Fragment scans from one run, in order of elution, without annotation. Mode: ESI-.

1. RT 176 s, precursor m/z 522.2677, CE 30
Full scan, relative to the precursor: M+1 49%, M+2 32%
++++ 60-100%	464.3136
++ 5-25%	267.2603
+ 0-5%	140.9764 / 146.9653

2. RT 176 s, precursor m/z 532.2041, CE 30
++++ 60-100%	255.2313 / 480.2997
+++ 25-60%	482.3024 / 494.2278 / 496.2216
++ 5-25%	224.0643 / 257.2361
+ 0-5%	255.2565 / 464.3116 / 480.3930

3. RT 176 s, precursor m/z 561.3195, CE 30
++++ 60-100%	523.2582 / 525.2585
+++ 25-60%	509.3403
++ 5-25%	199.9529 / 284.2668 / 511.3555
+ 0-5%	200.9538 / 283.2721 / 500.1819 / 525.4018

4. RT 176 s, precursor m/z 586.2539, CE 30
++++ 60-100%	311.2979 / 536.3732 / 550.2812
++ 5-25%	224.0765 / 421.2553 / 421.2753 / 534.3560 / 548.2445 / 548.2717
+ 0-5%	299.1596 / 536.3359

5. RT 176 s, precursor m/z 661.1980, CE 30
++++ 60-100%	623.1664 / 625.1745
+++ 25-60%	503.1843 / 505.1747 / 519.1698 / 535.1848 / 564.1578 / 623.1944
++ 5-25%	521.1540 / 521.1992 / 537.1956 / 547.1607 / 548.1667 / 581.1759

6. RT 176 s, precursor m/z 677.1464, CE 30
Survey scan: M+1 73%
++++ 60-100%	518.1531
+++ 25-60%	516.0020 / 520.1571
++ 5-25%	639.1325 / 677.1395

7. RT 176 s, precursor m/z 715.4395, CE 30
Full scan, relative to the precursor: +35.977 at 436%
++++ 60-100%	657.4925 / 665.4352 / 715.4474
+ 0-5%	440.3465 / 679.4529

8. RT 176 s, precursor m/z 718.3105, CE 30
++++ 60-100%	666.4467
+++ 25-60%	668.4437
++ 5-25%	295.0191 / 327.2292 / 340.0770 / 623.2747 / 658.5056 / 667.4446 / 668.3182 / 668.4021 / 668.4982 / 715.4800 / 718.2999
+ 0-5%	546.3371

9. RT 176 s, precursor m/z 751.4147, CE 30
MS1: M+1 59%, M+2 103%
++++ 60-100%	715.4413
+++ 25-60%	751.4173

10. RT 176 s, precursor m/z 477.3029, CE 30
++++ 60-100%	152.9931 / 375.2278 / 441.3124
+++ 25-60%	181.0390 / 227.2779 / 237.0619
++ 5-25%	78.9595 / 222.9449 / 223.0455 / 225.8785 / 239.2356 / 281.2484 / 393.2397 / 393.2620

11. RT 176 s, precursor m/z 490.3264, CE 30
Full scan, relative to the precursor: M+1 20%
++++ 60-100%	490.3293
++ 5-25%	196.0350
+ 0-5%	78.9613 / 140.0096 / 142.9742 / 195.9698 / 246.9869 / 248.9912 / 293.2739 / 293.2906 / 429.2739 / 429.3037 / 477.3068 / 488.7805

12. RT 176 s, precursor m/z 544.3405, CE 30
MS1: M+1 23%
++++ 60-100%	494.3619
+++ 25-60%	492.3441

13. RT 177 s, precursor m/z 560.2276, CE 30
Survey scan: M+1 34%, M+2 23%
++++ 60-100%	522.2548 / 524.2594
++ 5-25%	283.2704 / 508.3318 / 560.2320
+ 0-5%	283.2557 / 285.2729 / 419.2433 / 510.3391 / 524.2945 / 524.3575

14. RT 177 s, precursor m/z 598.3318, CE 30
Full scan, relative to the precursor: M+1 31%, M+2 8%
++++ 60-100%	327.2325 / 546.3426
++ 5-25%	218.1013 / 283.2415 / 328.2343 / 329.2407 / 501.2838 / 548.3519
+ 0-5%	236.1141

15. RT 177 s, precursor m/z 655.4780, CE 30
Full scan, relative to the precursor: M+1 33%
++++ 60-100%	655.4802
+ 0-5%	92.9270 / 140.0099 / 283.2382 / 327.2289 / 327.2507 / 546.3399 / 548.3505 / 605.2807 / 605.3083 / 619.1815

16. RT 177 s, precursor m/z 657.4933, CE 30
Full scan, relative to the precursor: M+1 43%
++++ 60-100%	657.4977
+ 0-5%	140.0112

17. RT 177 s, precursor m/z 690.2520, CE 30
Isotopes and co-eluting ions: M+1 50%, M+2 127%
++++ 60-100%	604.2857 / 657.4927
++ 5-25%	128.8922 / 640.2554
+ 0-5%	604.4173

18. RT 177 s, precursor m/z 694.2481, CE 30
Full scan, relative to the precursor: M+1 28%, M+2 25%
++++ 60-100%	606.2849
+++ 25-60%	604.2920
++ 5-25%	130.8881 / 132.8859 / 489.4927 / 608.2755 / 644.2694 / 658.4915
+ 0-5%	491.4865 / 517.9840 / 607.2952 / 608.3054 / 642.2388 / 644.2438

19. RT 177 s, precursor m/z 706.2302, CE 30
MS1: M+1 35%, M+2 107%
++++ 60-100%	144.8678 / 620.2568 / 656.2468
++ 5-25%	300.9539 / 310.0414 / 475.1577 / 606.2996 / 611.1606
+ 0-5%	437.1270 / 620.3221 / 658.5063

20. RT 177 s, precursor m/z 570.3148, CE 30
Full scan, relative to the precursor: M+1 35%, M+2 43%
++++ 60-100%	301.2154
+++ 25-60%	520.3220
++ 5-25%	218.1013 / 257.2228
+ 0-5%	236.1122 / 475.2690

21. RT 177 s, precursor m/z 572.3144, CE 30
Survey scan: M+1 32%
++++ 60-100%	301.2152
+++ 25-60%	520.3216
++ 5-25%	218.1013 / 257.2273 / 303.2225 / 522.3334 / 522.3593 / 536.2233
+ 0-5%	258.2267 / 302.2189 / 475.2806 / 522.3800 / 536.2718 / 536.2997

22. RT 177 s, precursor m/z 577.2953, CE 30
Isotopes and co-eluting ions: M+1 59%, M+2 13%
++++ 60-100%	577.2984
++ 5-25%	249.0579 / 267.0749 / 301.2132 / 327.2269 / 539.2555 / 541.2455
+ 0-5%	102.9998 / 113.0218 / 175.0210 / 283.2323 / 302.2175

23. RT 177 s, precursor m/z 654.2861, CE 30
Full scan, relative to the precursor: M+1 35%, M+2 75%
++++ 60-100%	92.9272 / 618.1868
+++ 25-60%	616.1862
++ 5-25%	130.8901 / 146.8654 / 215.1321 / 327.2245 / 602.3635 / 604.2750 / 604.2895 / 604.3162 / 618.1516
+ 0-5%	574.3939 / 604.2506

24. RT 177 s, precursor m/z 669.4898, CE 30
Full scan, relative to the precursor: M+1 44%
++++ 60-100%	669.4994
+ 0-5%	140.0126 / 587.2740

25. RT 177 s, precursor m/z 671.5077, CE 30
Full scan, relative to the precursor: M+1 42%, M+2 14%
++++ 60-100%	671.5121
+ 0-5%	140.0114

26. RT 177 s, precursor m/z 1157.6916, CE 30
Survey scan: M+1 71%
++++ 60-100%	596.3291
++ 5-25%	546.3338 / 671.4975 / 671.5189 / 1062.6584 / 1107.6727
+ 0-5%	596.4182

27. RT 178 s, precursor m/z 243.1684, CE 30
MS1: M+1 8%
++++ 60-100%	130.0853
+++ 25-60%	199.1780
++ 5-25%	129.1052

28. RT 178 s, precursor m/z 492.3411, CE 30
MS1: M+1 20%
++++ 60-100%	492.3399
++ 5-25%	196.0353 / 464.3117
+ 0-5%	78.9577 / 140.0100 / 142.9704 / 224.0673 / 250.9702 / 267.2697 / 295.2974 / 403.2638 / 431.2982 / 448.2191 / 490.7816

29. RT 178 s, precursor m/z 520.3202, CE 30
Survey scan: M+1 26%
++++ 60-100%	301.2179
+++ 25-60%	462.2964
++ 5-25%	195.9865 / 196.0366 / 218.1066 / 236.1088 / 257.2290 / 412.1237 / 464.3169 / 484.1531
+ 0-5%	129.0191 / 142.9771 / 394.1167 / 520.3275

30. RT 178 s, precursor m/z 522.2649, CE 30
++++ 60-100%	464.3063
+ 0-5%	196.0397 / 197.9566 / 305.9724

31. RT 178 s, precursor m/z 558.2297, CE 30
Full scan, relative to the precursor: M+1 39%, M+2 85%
++++ 60-100%	522.2580
+++ 25-60%	283.2622 / 508.3376
+ 0-5%	197.9549 / 506.3179 / 520.2385

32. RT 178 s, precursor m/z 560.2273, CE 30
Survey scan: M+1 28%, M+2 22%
++++ 60-100%	522.2569 / 524.2556
+++ 25-60%	508.3377
++ 5-25%	283.2614
+ 0-5%	199.9482 / 474.3560 / 510.3513

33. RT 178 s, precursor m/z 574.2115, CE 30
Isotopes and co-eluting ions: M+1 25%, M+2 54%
++++ 60-100%	538.2316
++ 5-25%	213.9320 / 269.9629 / 302.2137 / 530.3026 / 538.2827 / 574.2192
+ 0-5%	301.2019 / 301.2195 / 303.2265 / 513.1735 / 522.3060 / 522.3361 / 536.2195

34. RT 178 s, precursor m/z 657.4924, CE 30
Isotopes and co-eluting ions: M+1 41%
++++ 60-100%	657.4971
+ 0-5%	140.0112

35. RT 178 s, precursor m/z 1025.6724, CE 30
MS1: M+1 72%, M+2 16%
++++ 60-100%	464.3098 / 657.4946
+ 0-5%	140.0103 / 655.3923 / 987.5447 / 989.5522

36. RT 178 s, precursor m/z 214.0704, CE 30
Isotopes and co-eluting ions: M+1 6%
++++ 60-100%	130.0888

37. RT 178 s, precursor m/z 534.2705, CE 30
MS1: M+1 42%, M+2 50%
++++ 60-100%	393.2355 / 496.2234
+++ 25-60%	255.2254 / 498.2276
++ 5-25%	140.9196 / 257.2380 / 337.3109 / 480.3042 / 494.2162 / 496.2592 / 498.2123
+ 0-5%	257.9892 / 482.3438

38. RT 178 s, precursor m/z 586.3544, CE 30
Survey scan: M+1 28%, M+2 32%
++++ 60-100%	536.3677
+++ 25-60%	311.2949
++ 5-25%	550.2662
+ 0-5%	435.4839 / 534.3475 / 548.2687 / 550.2880

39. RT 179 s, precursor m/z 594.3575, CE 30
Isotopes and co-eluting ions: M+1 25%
++++ 60-100%	301.2147 / 520.3184
++ 5-25%	218.1055 / 257.2239 / 536.3753
+ 0-5%	140.9715 / 300.9781

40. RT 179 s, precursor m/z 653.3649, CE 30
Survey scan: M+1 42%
++++ 60-100%	617.1628
+++ 25-60%	129.8893

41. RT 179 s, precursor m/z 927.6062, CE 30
++++ 60-100%	927.6140
+++ 25-60%	462.2863 / 462.3107 / 464.3120
++ 5-25%	436.2823 / 464.2890

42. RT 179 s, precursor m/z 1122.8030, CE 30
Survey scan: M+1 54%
++++ 60-100%	657.4908
++ 5-25%	657.4460 / 659.4949
+ 0-5%	657.5450

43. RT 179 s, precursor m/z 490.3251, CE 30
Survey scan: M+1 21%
++++ 60-100%	196.0392
+++ 25-60%	140.0145 / 293.2860 / 429.2844
++ 5-25%	78.9598 / 140.9824 / 193.9854 / 195.9728 / 248.9764 / 301.9772 / 447.2909

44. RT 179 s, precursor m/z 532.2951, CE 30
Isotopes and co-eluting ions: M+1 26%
++++ 60-100%	255.2317 / 496.2189
+++ 25-60%	480.3051 / 494.2317
+ 0-5%	138.9220 / 140.9170 / 197.9552 / 199.9533 / 242.0811 / 255.2591 / 257.2464 / 480.3659 / 482.3100 / 496.2732

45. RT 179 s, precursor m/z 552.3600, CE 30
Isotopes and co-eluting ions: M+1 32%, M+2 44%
++++ 60-100%	502.3701
++ 5-25%	218.1031 / 283.2585 / 283.2690
+ 0-5%	236.1140 / 275.2120 / 277.2137 / 457.3172 / 500.3452

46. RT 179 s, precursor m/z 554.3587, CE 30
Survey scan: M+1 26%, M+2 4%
++++ 60-100%	283.2630 / 502.3743
+++ 25-60%	255.2345 / 279.2300 / 480.3070
++ 5-25%	218.1016 / 224.0852 / 284.2629 / 457.3301 / 464.9943 / 504.2927 / 504.3098 / 504.3807 / 518.2327

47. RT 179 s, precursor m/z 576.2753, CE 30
++++ 60-100%	301.2180 / 538.2430 / 540.2210 / 540.2442
+++ 25-60%	502.3723 / 520.3312 / 526.2875
++ 5-25%	213.9341 / 257.2264 / 271.9622 / 515.1732 / 526.3188
+ 0-5%	538.2905

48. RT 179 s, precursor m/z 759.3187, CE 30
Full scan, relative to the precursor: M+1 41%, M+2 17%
++++ 60-100%	759.3300
+ 0-5%	311.2864 / 536.3583 / 536.3870 / 721.4540

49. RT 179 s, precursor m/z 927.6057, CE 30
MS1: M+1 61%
++++ 60-100%	462.2977 / 927.5971
+++ 25-60%	464.3078
++ 5-25%	464.3229 / 759.3080

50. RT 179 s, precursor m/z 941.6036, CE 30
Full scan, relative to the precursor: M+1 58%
++++ 60-100%	941.6174
+ 0-5%	462.3056 / 817.7120 / 905.4734 / 927.5900

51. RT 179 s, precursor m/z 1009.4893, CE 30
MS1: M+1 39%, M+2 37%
++++ 60-100%	973.5278
+++ 25-60%	971.5280
++ 5-25%	941.6377

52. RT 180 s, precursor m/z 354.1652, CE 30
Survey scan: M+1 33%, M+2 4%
++++ 60-100%	171.0762 / 182.0819
++ 5-25%	114.0525 / 128.0757 / 130.0861
+ 0-5%	74.0257 / 87.9762

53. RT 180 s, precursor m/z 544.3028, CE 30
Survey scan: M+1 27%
++++ 60-100%	275.2012 / 494.3586
++ 5-25%	492.3429 / 494.3119
+ 0-5%	231.2131 / 331.2654 / 492.8033 / 508.2369

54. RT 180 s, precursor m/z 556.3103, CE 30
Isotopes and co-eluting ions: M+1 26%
++++ 60-100%	520.2461
+++ 25-60%	281.2467 / 506.3245
++ 5-25%	287.1988
+ 0-5%	138.9219 / 197.9588 / 236.1154 / 253.9827 / 495.1721 / 496.2281 / 504.3228 / 520.3087

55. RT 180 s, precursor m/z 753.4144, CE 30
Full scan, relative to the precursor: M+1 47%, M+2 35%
++++ 60-100%	717.4490
+++ 25-60%	715.4373 / 753.4199
++ 5-25%	715.4730
+ 0-5%	715.2801 / 717.3953

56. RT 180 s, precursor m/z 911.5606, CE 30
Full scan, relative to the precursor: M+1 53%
++++ 60-100%	911.5697

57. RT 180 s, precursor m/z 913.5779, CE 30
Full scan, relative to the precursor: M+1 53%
++++ 60-100%	913.5850
+ 0-5%	911.5603

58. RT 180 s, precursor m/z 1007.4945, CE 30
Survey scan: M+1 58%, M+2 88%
++++ 60-100%	971.5270
+++ 25-60%	913.5751
++ 5-25%	657.2610 / 969.5110 / 1007.4828
+ 0-5%	971.4720

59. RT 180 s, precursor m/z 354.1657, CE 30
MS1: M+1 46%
++++ 60-100%	128.0710 / 171.0762
+++ 25-60%	70.9422
++ 5-25%	74.0232 / 112.0433 / 114.0543 / 130.0963 / 140.9863 / 182.0772 / 310.2072

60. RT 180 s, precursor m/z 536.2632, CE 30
++++ 60-100%	311.2831 / 393.2306 / 464.3259 / 498.2317
+++ 25-60%	339.3165
++ 5-25%	311.2989 / 462.2815 / 462.2966 / 498.2101 / 498.2470

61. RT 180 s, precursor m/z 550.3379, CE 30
++++ 60-100%	275.1938 / 279.2309 / 482.2025 / 498.3379
+++ 25-60%	281.2379 / 281.2569 / 325.3088 / 500.2804 / 512.1951 / 514.1957
++ 5-25%	218.1020

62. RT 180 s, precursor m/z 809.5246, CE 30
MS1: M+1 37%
++++ 60-100%	809.5612
+++ 25-60%	809.5150
++ 5-25%	809.3452

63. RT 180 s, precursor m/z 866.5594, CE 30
++++ 60-100%	866.5506
+++ 25-60%	751.5142 / 779.5355

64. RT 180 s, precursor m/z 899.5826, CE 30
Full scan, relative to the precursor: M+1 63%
++++ 60-100%	436.2803 / 462.2945
+++ 25-60%	899.5933

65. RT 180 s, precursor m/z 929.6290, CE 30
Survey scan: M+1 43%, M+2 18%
++++ 60-100%	464.3131

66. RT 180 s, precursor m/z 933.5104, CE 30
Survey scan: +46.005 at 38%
++++ 60-100%	895.5358 / 897.5424
+++ 25-60%	464.2886 / 466.3046 / 840.0111 / 841.0364 / 895.5579
++ 5-25%	436.2859 / 464.3203 / 897.5126 / 897.5765

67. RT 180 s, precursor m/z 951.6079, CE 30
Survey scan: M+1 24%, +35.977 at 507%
++++ 60-100%	951.6118
+++ 25-60%	462.2942
++ 5-25%	436.2757 / 915.4232 / 915.4581

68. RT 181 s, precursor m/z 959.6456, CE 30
++++ 60-100%	923.5751
+++ 25-60%	436.2802 / 464.3113 / 959.6457
++ 5-25%	921.5179
+ 0-5%	464.3346 / 903.5017 / 905.4819 / 923.4982 / 956.5038

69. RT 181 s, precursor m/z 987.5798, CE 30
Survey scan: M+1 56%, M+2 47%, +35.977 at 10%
++++ 60-100%	987.5864
+++ 25-60%	464.3129 / 951.6029
++ 5-25%	436.2788 / 949.5715 / 959.5003
+ 0-5%	464.3385 / 949.6083 / 959.5781

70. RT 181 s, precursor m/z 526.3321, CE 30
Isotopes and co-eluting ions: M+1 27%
++++ 60-100%	474.3399
+++ 25-60%	255.2334
++ 5-25%	218.1021 / 474.3831 / 476.3527
+ 0-5%	129.0173 / 219.1006 / 236.1081 / 257.2393 / 329.2578 / 429.2733 / 466.3147

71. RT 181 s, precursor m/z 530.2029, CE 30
++++ 60-100%	255.2322 / 480.3105 / 494.2297
++ 5-25%	197.9558
+ 0-5%	138.9216

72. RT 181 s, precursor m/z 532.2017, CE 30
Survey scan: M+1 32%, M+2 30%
++++ 60-100%	255.2316 / 494.2314 / 496.2253
+++ 25-60%	480.3101
++ 5-25%	482.3121
+ 0-5%	199.9538 / 242.0832 / 256.2356 / 257.2411 / 471.1422

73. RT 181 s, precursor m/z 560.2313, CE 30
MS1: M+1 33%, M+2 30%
++++ 60-100%	508.3375 / 522.2604 / 524.2562
+++ 25-60%	283.2645
++ 5-25%	474.3415 / 510.3414
+ 0-5%	199.9566

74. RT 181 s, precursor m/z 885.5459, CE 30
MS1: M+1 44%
++++ 60-100%	885.5513
+ 0-5%	838.5621

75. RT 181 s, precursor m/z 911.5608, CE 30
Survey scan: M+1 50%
++++ 60-100%	911.5692
+ 0-5%	436.2810

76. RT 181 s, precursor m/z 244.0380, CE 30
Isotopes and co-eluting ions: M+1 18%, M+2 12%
++++ 60-100%	81.0460 / 200.0478

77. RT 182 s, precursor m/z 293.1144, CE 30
++++ 60-100%	221.1581
++ 5-25%	101.0738 / 113.0712 / 127.0546 / 186.0508 / 186.0632

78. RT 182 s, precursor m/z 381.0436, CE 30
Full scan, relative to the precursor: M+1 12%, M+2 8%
++++ 60-100%	129.0140
+++ 25-60%	44.0159 / 69.0112 / 101.0154 / 104.9983 / 131.0133 / 173.0067
++ 5-25%	57.0333 / 57.9756 / 67.0292 / 147.0142 / 151.0797 / 163.1142 / 362.9150

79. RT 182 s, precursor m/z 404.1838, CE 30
++++ 60-100%	360.1525
+++ 25-60%	74.0264 / 187.1118 / 189.0835
++ 5-25%	46.9976 / 226.0903 / 274.1678 / 303.1223
+ 0-5%	58.0296

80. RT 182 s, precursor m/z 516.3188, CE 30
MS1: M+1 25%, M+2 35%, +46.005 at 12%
++++ 60-100%	466.3302

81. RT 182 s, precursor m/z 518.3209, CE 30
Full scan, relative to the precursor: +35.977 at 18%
++++ 60-100%	466.3272
++ 5-25%	468.3321
+ 0-5%	249.1860 / 436.2789 / 468.2758 / 468.3654

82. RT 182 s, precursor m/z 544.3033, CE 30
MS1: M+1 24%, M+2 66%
++++ 60-100%	275.2007 / 494.3618
+++ 25-60%	494.3140
++ 5-25%	508.2394
+ 0-5%	218.1029 / 231.2117 / 236.1139 / 269.2538

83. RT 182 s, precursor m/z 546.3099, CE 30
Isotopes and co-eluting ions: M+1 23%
++++ 60-100%	275.2005 / 510.2053
+++ 25-60%	277.2136 / 494.3558
++ 5-25%	154.8963 / 213.9340 / 218.1036 / 269.9578 / 485.1285 / 494.3070 / 496.3115 / 496.3288 / 496.3650
+ 0-5%	508.2434

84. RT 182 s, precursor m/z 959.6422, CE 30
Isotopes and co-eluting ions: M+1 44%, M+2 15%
++++ 60-100%	436.2802
++ 5-25%	464.3211 / 923.5627 / 959.6374
+ 0-5%	921.5575 / 923.6093

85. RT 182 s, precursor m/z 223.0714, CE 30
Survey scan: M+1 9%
++++ 60-100%	149.0293
+++ 25-60%	41.9987

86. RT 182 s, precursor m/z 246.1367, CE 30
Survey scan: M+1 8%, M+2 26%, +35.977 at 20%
++++ 60-100%	113.0070
+++ 25-60%	57.9756 / 94.9951
++ 5-25%	73.0304

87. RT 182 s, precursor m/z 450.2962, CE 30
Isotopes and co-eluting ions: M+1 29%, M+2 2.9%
++++ 60-100%	450.2943
++ 5-25%	196.0372 / 253.2554
+ 0-5%	78.9578 / 140.0132 / 389.2493

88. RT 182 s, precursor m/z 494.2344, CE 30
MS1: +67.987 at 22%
++++ 60-100%	436.2816
++ 5-25%	275.1968 / 494.2274
+ 0-5%	138.9209 / 196.0344 / 197.9527 / 283.2656

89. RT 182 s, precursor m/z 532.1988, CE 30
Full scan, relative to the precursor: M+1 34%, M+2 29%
++++ 60-100%	255.2320 / 494.2292 / 496.2264
+++ 25-60%	480.3076
++ 5-25%	199.9544 / 482.3124
+ 0-5%	197.9579 / 257.2401

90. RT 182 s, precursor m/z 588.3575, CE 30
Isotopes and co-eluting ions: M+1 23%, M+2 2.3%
++++ 60-100%	536.3674
++ 5-25%	311.2987 / 538.3779
+ 0-5%	313.3112 / 480.3106 / 494.2380 / 496.2362 / 534.6544 / 552.1807

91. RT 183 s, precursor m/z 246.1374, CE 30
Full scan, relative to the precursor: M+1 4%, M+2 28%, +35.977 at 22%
++++ 60-100%	59.9937

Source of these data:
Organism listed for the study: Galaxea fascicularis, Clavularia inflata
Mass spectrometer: ABI Sciex 6600 TripleTOF
This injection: treatment: control (27 °C); method: HILIC, negative mode; material: whole coral holobiont; time: 72 h; chromatography: HILIC; ACQUITY UPLC BEH Amide (100 x 2.1mm,1.7um)
Dataset: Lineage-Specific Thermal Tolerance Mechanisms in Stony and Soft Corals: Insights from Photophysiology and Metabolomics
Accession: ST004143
